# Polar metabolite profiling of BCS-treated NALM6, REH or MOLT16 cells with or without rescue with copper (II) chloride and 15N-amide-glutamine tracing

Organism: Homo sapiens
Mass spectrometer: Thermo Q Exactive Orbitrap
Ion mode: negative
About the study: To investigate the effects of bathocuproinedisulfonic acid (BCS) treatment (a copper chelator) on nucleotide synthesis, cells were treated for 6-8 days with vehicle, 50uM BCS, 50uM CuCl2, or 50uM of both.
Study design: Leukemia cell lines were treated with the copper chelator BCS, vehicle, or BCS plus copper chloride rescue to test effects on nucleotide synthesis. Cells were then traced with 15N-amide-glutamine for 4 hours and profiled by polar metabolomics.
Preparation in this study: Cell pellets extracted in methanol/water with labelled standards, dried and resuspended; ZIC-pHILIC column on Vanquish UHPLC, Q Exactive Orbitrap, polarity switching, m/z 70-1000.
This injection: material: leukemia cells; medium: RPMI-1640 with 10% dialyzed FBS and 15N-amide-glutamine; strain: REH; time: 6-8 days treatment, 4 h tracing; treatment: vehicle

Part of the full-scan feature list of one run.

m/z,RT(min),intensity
108.996,3.77,3.6e5
183.001,3.80,1.7e6
259.971,3.80,9.2e5
230.996,3.80,5.6e5
383.951,3.80,5.5e5
367.007,3.82,1.4e6
230.947,3.82,1.4e6
117.021,3.82,1.1e6
198.987,3.82,4.6e5
263.972,3.82,4.5e5
87.885,3.84,2.3e6
188.985,3.84,1.7e6
394.757,3.84,1.7e6
258.004,3.84,1.4e6
812.921,3.84,1.1e6
618.955,3.84,1.1e6
153.068,3.84,1.1e6
202.988,3.84,1.0e6
277.990,3.84,1.0e6
395.008,3.84,9.2e5
129.032,3.84,8.5e5
87.884,3.84,8.1e5
492.934,3.84,6.7e5
258.016,3.84,5.7e5
291.950,3.84,4.5e5
244.008,3.84,4.2e5
335.948,3.84,3.1e5
277.944,3.87,2.6e6
258.094,3.87,2.6e6
136.006,3.87,2.5e6
197.978,3.87,1.8e6
257.960,3.87,1.7e6
123.058,3.87,1.7e6
394.761,3.87,1.3e6
194.012,3.87,1.2e6
185.962,3.87,1.1e6
175.487,3.87,1.1e6
200.957,3.87,9.7e5
520.965,3.87,8.4e5
259.964,3.87,8.4e5
